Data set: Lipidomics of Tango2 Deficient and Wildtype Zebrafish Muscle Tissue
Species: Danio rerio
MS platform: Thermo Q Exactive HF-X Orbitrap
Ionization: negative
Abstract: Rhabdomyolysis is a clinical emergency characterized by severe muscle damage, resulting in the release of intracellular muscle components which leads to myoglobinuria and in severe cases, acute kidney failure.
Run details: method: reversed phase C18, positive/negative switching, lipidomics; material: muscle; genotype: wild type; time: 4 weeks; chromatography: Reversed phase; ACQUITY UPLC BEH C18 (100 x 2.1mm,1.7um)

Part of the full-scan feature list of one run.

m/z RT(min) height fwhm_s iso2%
322.993 12.88 2.2e5 15 -
336.991 12.88 1.9e5 9 -
374.245 12.88 1.8e5 13 -
539.032 12.88 1.8e5 13 -
257.003 12.88 1.8e5 7 -
465.787 12.88 1.7e5 9 -
321.211 12.88 1.6e5 7 -
343.000 12.88 1.5e5 12 -
271.000 12.88 1.5e5 14 -
946.704 12.90 1.2e6 7 -
648.633 12.90 7.1e5 7 -
695.641 12.90 3.6e5 5 -
228.989 12.90 2.7e5 84 -
491.049 12.90 2.1e5 15 -
223.839 12.90 1.7e5 8 -
268.985 12.90 1.5e5 9 -
801.689 12.92 9.4e5 5 -
692.659 12.92 8.7e5 13 -
599.050 12.92 3.1e5 5 -
818.808 12.92 3.1e5 11 -
669.052 12.92 2.7e5 7 -
415.017 12.92 2.7e5 16 -
381.015 12.92 2.4e5 51 -
201.941 12.92 2.4e5 31 -
935.722 12.92 2.3e5 7 -
278.986 12.92 1.9e5 20 -
298.993 12.92 1.7e5 16 -
429.016 12.92 1.3e5 12 -
828.697 12.95 1.5e6 7 13
831.818 12.95 5.7e5 8 -
738.664 12.95 5.2e5 15 -
864.674 12.95 5.2e5 12 -
875.712 12.95 4.1e5 11 -
301.688 12.95 3.9e5 11 -
202.940 12.95 2.4e5 84 -
705.621 12.95 2.4e5 9 -
652.628 12.95 2.3e5 12 -
297.243 12.95 1.9e5 12 -
356.998 12.95 1.7e5 14 -
696.653 12.97 1.5e6 7 -
668.621 12.97 1.2e6 5 -
622.616 12.97 1.0e6 5 -
829.806 12.97 6.8e5 12 -
722.670 12.97 5.3e5 7 -
732.631 12.97 3.8e5 11 -
658.593 12.97 2.7e5 5 -
277.009 12.97 2.6e5 28 -
204.989 12.97 2.1e5 23 -
335.013 12.97 1.7e5 9 -
328.984 12.97 1.5e5 15 -
847.815 12.99 3.2e5 12 -
1666.967 12.99 2.5e5 36 -
919.733 12.99 2.1e5 8 -
337.206 12.99 1.7e5 22 -
319.000 12.99 1.3e5 8 -
817.653 13.01 5.8e5 11 -
824.702 13.01 3.8e5 9 -
823.075 13.01 3.0e5 45 -
228.969 13.01 2.2e5 30 -
814.640 13.01 2.1e5 9 -
259.000 13.01 2.0e5 7 -
301.863 13.01 1.6e5 16 -
367.002 13.01 1.3e5 12 -
759.483 13.04 9.2e5 7 90
697.613 13.04 5.4e5 7 -
401.022 13.04 2.0e5 19 -
439.001 13.04 1.5e5 12 -
882.699 13.06 1.2e6 7 -
752.679 13.06 3.9e5 5 -
550.567 13.06 3.4e5 27 -
413.003 13.06 1.7e5 12 -
437.023 13.06 1.7e5 22 -
664.627 13.08 6.8e5 7 -
706.674 13.08 6.3e5 5 -
401.004 13.08 2.6e5 14 -
762.602 13.08 2.4e5 12 -
324.991 13.08 2.1e5 103 -
374.989 13.08 1.6e5 19 -
445.011 13.08 1.3e5 23 -
830.668 13.11 6.4e5 5 -
743.655 13.11 4.7e5 7 -
968.735 13.11 4.4e5 7 -
870.708 13.11 4.3e5 8 -
887.847 13.11 3.6e5 35 -
264.991 13.11 2.6e5 70 -
843.820 13.11 2.6e5 20 -
332.997 13.11 2.4e5 56 -
291.006 13.11 2.1e5 19 -
329.003 13.11 2.0e5 15 -
843.715 13.11 1.9e5 8 -
308.997 13.11 1.9e5 58 -
206.942 13.11 1.8e5 27 -
368.998 13.11 1.7e5 7 -
746.749 13.11 1.6e5 8 -
432.990 13.11 1.2e5 15 -
890.689 13.13 1.4e6 11 -
716.636 13.13 1.4e6 8 35
906.673 13.13 7.9e5 7 -
933.696 13.13 5.8e5 9 -
226.971 13.13 2.3e5 50 -
397.227 13.13 2.1e5 20 -
232.932 13.13 1.8e5 8 -
363.007 13.13 1.8e5 16 -
214.994 13.13 1.5e5 12 -
886.739 13.15 1.2e6 7 -
880.729 13.15 1.1e6 5 -
303.007 13.15 2.4e5 18 -
913.742 13.17 9.1e5 5 -
853.720 13.17 5.9e5 5 -
863.613 13.17 4.5e5 15 -
356.997 13.17 2.3e5 9 -
581.529 13.17 2.0e5 15 -
397.010 13.17 2.0e5 14 -
222.999 13.17 1.5e5 18 -
803.789 13.20 9.5e5 5 -
804.578 13.20 8.1e5 5 -
791.547 13.20 3.6e5 35 -
954.758 13.20 3.3e5 5 -
892.696 13.20 3.0e5 22 -
854.668 13.20 2.8e5 5 -
850.565 13.20 2.4e5 26 -
218.905 13.20 2.2e5 11 -
802.564 13.20 2.2e5 16 -
719.591 13.20 2.2e5 12 -
331.000 13.20 1.8e5 45 -
540.790 13.20 1.6e5 7 -
773.778 13.22 9.8e5 7 -
682.633 13.22 5.8e5 18 -
678.643 13.22 4.3e5 13 -
736.685 13.22 4.2e5 7 -
861.619 13.22 2.8e5 10 -
433.011 13.22 2.2e5 18 -
1012.882 13.22 2.0e5 11 -
827.705 13.24 1.2e6 9 -
710.624 13.24 1.0e6 8 -
859.852 13.24 6.0e5 7 -
900.716 13.24 5.5e5 9 -
799.514 13.24 4.2e5 5 -
745.745 13.24 2.1e5 16 -
254.987 13.24 1.5e5 8 -
355.020 13.24 1.4e5 12 -
1075.078 13.26 2.6e5 15 -
612.041 13.26 1.9e5 36 -
828.653 13.29 8.6e5 7 -
863.501 13.29 6.2e5 10 -
218.902 13.29 3.2e5 7 -
353.003 13.29 1.5e5 12 -
336.992 13.29 1.4e5 12 -
773.498 13.31 1.0e6 8 84
390.871 13.31 2.1e5 9 -
355.000 13.31 1.4e5 23 -
201.941 13.31 1.4e5 21 -
710.669 13.33 7.8e5 7 -
838.715 13.33 6.8e5 5 -
794.074 13.33 3.4e5 130 -
305.003 13.33 2.5e5 113 -
519.026 13.33 2.2e5 11 -
417.016 13.33 1.5e5 11 -
439.002 13.33 1.5e5 12 -
367.001 13.33 1.3e5 7 -
875.845 13.35 7.4e5 9 -
857.837 13.35 6.1e5 19 -
884.724 13.35 5.3e5 5 -
904.709 13.35 3.6e5 11 -
817.803 13.35 3.0e5 12 -
1011.876 13.35 2.2e5 27 -
375.006 13.35 1.8e5 27 -
878.081 13.35 1.7e5 5 -
465.018 13.35 1.6e5 12 -
274.994 13.35 1.3e5 12 -
930.721 13.38 9.0e5 11 -
870.698 13.38 3.7e5 5 -
868.729 13.38 3.2e5 9 -
413.004 13.38 1.9e5 13 -
452.999 13.38 1.3e5 19 -
903.880 13.40 2.9e5 5 -
688.663 13.40 2.8e5 7 -
423.007 13.40 2.3e5 25 -
676.666 13.40 1.7e5 8 -
296.996 13.40 1.6e5 34 -
381.017 13.40 1.6e5 7 -
294.183 13.40 1.2e5 26 -
863.522 13.42 1.1e6 18 -
871.850 13.42 6.6e5 11 -
862.581 13.42 5.7e5 7 -
563.579 13.42 5.3e5 26 -
309.174 13.42 5.0e5 101 -
873.867 13.42 4.8e5 13 -
874.870 13.42 4.4e5 8 -
862.525 13.42 3.1e5 24 -
787.792 13.42 3.1e5 24 -
361.009 13.42 2.8e5 92 -
915.878 13.42 2.2e5 7 -
708.653 13.44 1.4e6 12 -
662.647 13.44 8.6e5 15 -
698.625 13.44 3.5e5 11 -
540.790 13.44 2.3e5 13 -
358.994 13.44 2.3e5 13 -
696.652 13.47 1.0e6 7 -
650.647 13.47 5.8e5 5 -
